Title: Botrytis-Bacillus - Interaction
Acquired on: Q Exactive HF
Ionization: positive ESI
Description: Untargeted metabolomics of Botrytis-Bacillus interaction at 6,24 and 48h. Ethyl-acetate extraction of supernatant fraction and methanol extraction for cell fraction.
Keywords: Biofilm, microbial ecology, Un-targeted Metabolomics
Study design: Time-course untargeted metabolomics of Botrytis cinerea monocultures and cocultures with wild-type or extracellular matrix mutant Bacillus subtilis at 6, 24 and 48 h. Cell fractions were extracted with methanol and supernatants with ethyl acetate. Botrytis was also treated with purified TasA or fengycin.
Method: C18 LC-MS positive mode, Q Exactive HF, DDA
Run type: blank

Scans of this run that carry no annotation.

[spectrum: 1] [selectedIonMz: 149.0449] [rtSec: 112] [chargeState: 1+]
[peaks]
73.047 | 47
75.027 | 22
79.949 | 16
91.058 | 100
93.037 | 54
115.970 | 33
116.966 | 24
121.029 | 29
121.039 | 10
138.987 | 12
149.045 | 63

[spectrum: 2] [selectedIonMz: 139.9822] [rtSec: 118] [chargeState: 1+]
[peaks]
74.097 | 2
80.946 | 22
98.956 | 6
116.966 | 100
134.977 | 2
139.982 | 48

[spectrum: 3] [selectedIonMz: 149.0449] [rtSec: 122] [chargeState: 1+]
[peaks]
73.047 | 42
75.027 | 35
79.949 | 13
91.058 | 100
93.037 | 59
115.970 | 37
116.967 | 14
121.029 | 39
138.987 | 18
149.045 | 48

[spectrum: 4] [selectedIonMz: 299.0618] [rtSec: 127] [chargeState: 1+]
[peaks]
86.087 | 5
91.058 | 8
129.089 | 5
221.972 | 20
241.855 | 6
268.999 | 7
281.052 | 7
283.030 | 24
285.028 | 12
299.062 | 100

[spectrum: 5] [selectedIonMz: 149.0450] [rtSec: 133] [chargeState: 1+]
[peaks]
73.047 | 40
75.027 | 24
76.103 | 7
91.058 | 100
93.037 | 42
93.043 | 8
115.970 | 25
116.966 | 9
121.029 | 18
121.039 | 7
121.066 | 11
149.045 | 51

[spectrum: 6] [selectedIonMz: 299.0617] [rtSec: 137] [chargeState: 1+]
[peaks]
61.089 | 5
86.055 | 4
150.975 | 4
224.211 | 8
245.925 | 5
267.000 | 8
281.053 | 7
283.031 | 18
285.027 | 9
299.061 | 100

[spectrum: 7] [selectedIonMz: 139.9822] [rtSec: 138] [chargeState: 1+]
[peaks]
60.007 | 2
74.097 | 3
80.946 | 21
98.956 | 5
111.968 | 2
116.966 | 100
139.982 | 50

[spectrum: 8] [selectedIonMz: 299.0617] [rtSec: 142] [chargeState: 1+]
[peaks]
97.950 | 5
225.913 | 5
281.052 | 6
283.030 | 18
285.028 | 12
299.062 | 100

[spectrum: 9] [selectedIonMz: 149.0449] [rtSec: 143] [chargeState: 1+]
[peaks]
70.098 | 9
73.047 | 36
75.027 | 32
87.003 | 10
91.058 | 100
93.037 | 52
115.970 | 25
121.029 | 32
149.044 | 49

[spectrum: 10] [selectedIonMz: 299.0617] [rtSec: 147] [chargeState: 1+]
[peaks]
52.899 | 6
84.989 | 6
133.855 | 6
188.836 | 6
236.071 | 6
256.991 | 7
266.999 | 8
283.030 | 18
285.028 | 11
299.061 | 100

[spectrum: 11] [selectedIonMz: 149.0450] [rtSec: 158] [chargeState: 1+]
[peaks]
73.047 | 51
75.027 | 22
91.058 | 100
93.037 | 61
115.970 | 41
116.967 | 15
121.029 | 45
121.038 | 13
138.986 | 24
149.045 | 48

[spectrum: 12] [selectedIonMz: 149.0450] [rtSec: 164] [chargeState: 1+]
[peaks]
70.998 | 12
73.048 | 53
75.026 | 31
91.058 | 100
93.037 | 54
106.984 | 10
115.970 | 22
121.028 | 38
149.044 | 52

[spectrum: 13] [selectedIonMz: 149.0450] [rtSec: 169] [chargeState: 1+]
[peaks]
50.004 | 10
73.047 | 52
75.027 | 30
91.058 | 100
93.038 | 57
115.970 | 34
121.029 | 32
121.039 | 12
149.045 | 46

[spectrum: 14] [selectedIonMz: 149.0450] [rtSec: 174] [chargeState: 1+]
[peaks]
65.039 | 11
66.960 | 8
73.047 | 37
75.027 | 22
91.058 | 100
93.037 | 41
115.971 | 17
116.966 | 16
121.029 | 32
126.036 | 11
149.045 | 52

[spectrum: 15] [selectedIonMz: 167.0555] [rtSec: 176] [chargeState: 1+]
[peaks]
55.965 | 49
107.085 | 57
118.963 | 46
167.055 | 100

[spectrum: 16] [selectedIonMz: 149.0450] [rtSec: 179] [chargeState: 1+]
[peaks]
73.047 | 53
75.027 | 37
91.058 | 100
93.037 | 52
115.970 | 24
116.966 | 14
121.028 | 52
137.979 | 14
143.060 | 12
149.045 | 59

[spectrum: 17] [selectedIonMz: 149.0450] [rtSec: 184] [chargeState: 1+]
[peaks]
65.039 | 10
65.904 | 11
73.047 | 40
75.027 | 29
91.058 | 100
93.037 | 41
115.970 | 17
121.029 | 40
121.039 | 12
138.986 | 14
149.045 | 63

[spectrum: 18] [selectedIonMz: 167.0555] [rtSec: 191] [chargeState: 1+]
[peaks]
103.929 | 53
143.977 | 94
167.056 | 100

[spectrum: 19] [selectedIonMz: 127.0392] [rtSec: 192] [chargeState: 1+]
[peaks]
53.039 | 7
55.019 | 12
71.050 | 14
81.034 | 6
86.097 | 4
99.044 | 7
109.029 | 6
127.039 | 100

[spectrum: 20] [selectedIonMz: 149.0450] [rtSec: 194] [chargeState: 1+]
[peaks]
64.917 | 11
73.047 | 43
75.027 | 18
89.939 | 10
89.954 | 10
91.058 | 100
93.037 | 48
94.978 | 9
115.970 | 28
121.029 | 46
121.038 | 15
149.045 | 56

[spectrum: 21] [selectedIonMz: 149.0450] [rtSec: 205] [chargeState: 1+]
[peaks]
73.047 | 51
75.027 | 34
91.058 | 100
93.037 | 48
115.970 | 19
121.029 | 40
149.045 | 60

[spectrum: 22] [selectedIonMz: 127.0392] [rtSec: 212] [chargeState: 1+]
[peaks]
53.039 | 4
55.019 | 12
60.994 | 3
69.034 | 4
71.050 | 11
81.034 | 8
86.098 | 4
99.044 | 10
109.029 | 8
116.966 | 5
127.039 | 100

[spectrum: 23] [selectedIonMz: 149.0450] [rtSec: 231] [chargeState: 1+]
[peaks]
65.039 | 15
73.047 | 33
75.027 | 33
91.058 | 100
93.037 | 42
115.970 | 11
116.966 | 10
121.029 | 37
121.039 | 13
138.985 | 13
149.045 | 48

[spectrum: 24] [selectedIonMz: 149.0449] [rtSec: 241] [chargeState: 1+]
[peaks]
65.039 | 20
73.047 | 51
75.027 | 16
91.058 | 100
93.037 | 60
121.029 | 56
149.045 | 60

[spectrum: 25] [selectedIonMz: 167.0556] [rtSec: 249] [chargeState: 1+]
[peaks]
80.978 | 39
84.960 | 63
126.945 | 43
149.024 | 59
167.056 | 100

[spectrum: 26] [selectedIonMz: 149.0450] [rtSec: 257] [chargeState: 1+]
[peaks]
65.039 | 11
73.047 | 40
75.027 | 17
91.058 | 100
93.038 | 50
115.970 | 12
121.029 | 53
149.045 | 44

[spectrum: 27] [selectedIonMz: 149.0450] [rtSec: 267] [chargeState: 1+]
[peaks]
73.047 | 54
75.027 | 27
91.058 | 100
93.037 | 49
93.070 | 15
115.970 | 19
121.029 | 59
121.038 | 13
121.064 | 13
149.045 | 45

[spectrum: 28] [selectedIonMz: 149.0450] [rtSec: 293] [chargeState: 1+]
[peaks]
73.047 | 33
75.027 | 25
91.058 | 100
93.037 | 42
121.029 | 49
121.040 | 14
149.045 | 32

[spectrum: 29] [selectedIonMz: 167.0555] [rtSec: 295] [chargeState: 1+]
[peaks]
53.075 | 50
66.053 | 48
91.056 | 50
139.124 | 53
167.055 | 100

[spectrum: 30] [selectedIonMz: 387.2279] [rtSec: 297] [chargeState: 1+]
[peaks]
74.097 | 22
224.230 | 3
268.097 | 100
286.107 | 29
314.139 | 3

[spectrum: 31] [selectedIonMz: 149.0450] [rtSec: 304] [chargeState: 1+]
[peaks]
65.040 | 13
73.048 | 49
75.027 | 19
91.058 | 100
93.037 | 42
121.029 | 80
149.045 | 56

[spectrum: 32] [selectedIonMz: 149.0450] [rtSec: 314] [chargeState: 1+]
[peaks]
65.039 | 20
73.047 | 36
75.027 | 30
91.058 | 100
93.037 | 40
121.029 | 74
149.045 | 55

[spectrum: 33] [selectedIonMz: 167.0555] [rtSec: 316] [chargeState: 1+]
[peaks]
84.960 | 54
95.049 | 100
98.098 | 39
139.122 | 40
142.878 | 44
145.109 | 44
167.055 | 87

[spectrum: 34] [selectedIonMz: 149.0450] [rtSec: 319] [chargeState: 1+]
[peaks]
65.039 | 17
73.047 | 33
75.027 | 31
91.058 | 100
93.037 | 49
121.029 | 50
149.045 | 44

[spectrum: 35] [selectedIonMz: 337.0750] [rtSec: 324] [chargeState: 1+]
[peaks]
64.084 | 5
127.157 | 5
224.228 | 11
337.074 | 100

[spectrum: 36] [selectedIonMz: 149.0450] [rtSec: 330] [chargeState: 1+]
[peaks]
73.047 | 39
75.027 | 33
91.058 | 100
93.037 | 53
121.029 | 61
121.038 | 15
149.045 | 45

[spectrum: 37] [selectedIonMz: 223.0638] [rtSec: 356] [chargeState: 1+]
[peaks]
57.070 | 39
73.047 | 31
91.058 | 84
101.017 | 32
178.936 | 30
202.844 | 33
223.063 | 100

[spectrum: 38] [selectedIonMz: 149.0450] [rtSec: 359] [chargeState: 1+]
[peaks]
65.039 | 23
73.047 | 54
75.026 | 28
91.058 | 99
93.037 | 55
121.029 | 100
121.038 | 22
149.045 | 54

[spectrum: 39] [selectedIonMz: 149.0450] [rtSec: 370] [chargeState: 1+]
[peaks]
73.047 | 46
91.058 | 100
121.029 | 64
149.045 | 39

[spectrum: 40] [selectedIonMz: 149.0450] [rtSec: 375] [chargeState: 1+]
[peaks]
73.047 | 100
91.058 | 76
93.037 | 88
121.029 | 91
122.072 | 71
149.044 | 66

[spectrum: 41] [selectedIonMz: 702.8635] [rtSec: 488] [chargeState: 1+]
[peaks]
90.977 | 80
137.931 | 3
158.964 | 61
185.074 | 3
224.222 | 5
224.243 | 4
226.952 | 100
362.926 | 8
495.735 | 3
573.261 | 3

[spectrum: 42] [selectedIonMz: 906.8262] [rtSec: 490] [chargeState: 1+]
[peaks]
76.089 | 4
90.977 | 53
158.964 | 50
226.952 | 100
286.774 | 4
286.990 | 23
294.939 | 6
303.322 | 11
330.832 | 4
362.930 | 21
430.914 | 10
781.512 | 10

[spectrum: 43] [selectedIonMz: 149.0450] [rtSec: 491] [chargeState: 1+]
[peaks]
73.047 | 40
75.026 | 39
76.081 | 26
91.007 | 25
91.058 | 100
93.037 | 33
121.028 | 69
149.045 | 38

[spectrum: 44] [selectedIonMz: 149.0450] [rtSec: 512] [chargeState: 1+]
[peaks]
65.039 | 12
72.938 | 15
73.047 | 54
75.027 | 35
91.058 | 100
93.037 | 51
107.907 | 31
113.964 | 27
115.970 | 33
121.029 | 44
125.917 | 14
131.931 | 12
131.975 | 19
138.986 | 16
143.927 | 26
149.045 | 57

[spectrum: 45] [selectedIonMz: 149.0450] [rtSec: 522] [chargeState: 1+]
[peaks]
65.039 | 21
73.047 | 39
75.027 | 29
79.949 | 25
91.058 | 100
93.037 | 56
107.906 | 50
113.964 | 15
115.970 | 47
116.967 | 21
121.029 | 45
125.917 | 15
138.986 | 17
143.927 | 23
149.044 | 55

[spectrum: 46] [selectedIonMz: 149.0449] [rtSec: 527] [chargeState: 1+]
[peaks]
73.047 | 40
75.027 | 28
91.058 | 100
93.037 | 63
107.906 | 29
115.970 | 37
116.966 | 15
121.028 | 34
125.917 | 14
138.986 | 25
143.927 | 30
149.045 | 44

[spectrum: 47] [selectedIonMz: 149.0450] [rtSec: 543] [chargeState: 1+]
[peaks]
50.967 | 9
65.039 | 13
73.048 | 45
75.027 | 29
91.058 | 100
93.037 | 65
107.906 | 20
115.970 | 28
116.967 | 17
121.029 | 38
138.986 | 12
143.927 | 12
149.044 | 62

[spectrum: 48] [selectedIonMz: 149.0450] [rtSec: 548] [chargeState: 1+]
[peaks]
73.047 | 55
75.027 | 40
91.058 | 100
93.037 | 51
107.907 | 16
107.951 | 12
115.970 | 25
116.966 | 19
121.028 | 35
138.987 | 13
143.928 | 13
149.045 | 67

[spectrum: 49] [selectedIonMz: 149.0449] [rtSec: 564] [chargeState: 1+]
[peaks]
73.047 | 45
75.027 | 27
79.949 | 10
91.058 | 100
93.037 | 44
115.970 | 25
116.966 | 14
121.029 | 28
141.969 | 10
143.928 | 17
149.045 | 61

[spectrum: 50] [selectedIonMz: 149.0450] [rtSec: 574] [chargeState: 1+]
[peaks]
65.039 | 10
73.047 | 49
75.027 | 36
80.945 | 8
91.058 | 100
93.037 | 53
107.907 | 11
115.971 | 19
116.966 | 12
121.029 | 35
121.065 | 11
149.045 | 52

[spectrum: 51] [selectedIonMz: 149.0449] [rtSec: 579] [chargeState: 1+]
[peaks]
73.048 | 55
75.027 | 30
76.978 | 9
91.058 | 100
93.037 | 62
93.070 | 14
115.970 | 26
116.966 | 11
121.029 | 36
121.040 | 9
149.044 | 54

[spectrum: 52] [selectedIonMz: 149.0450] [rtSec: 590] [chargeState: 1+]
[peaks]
73.047 | 43
75.027 | 18
79.949 | 9
91.058 | 100
93.037 | 50
107.907 | 8
115.970 | 21
121.029 | 25
121.039 | 8
149.045 | 49
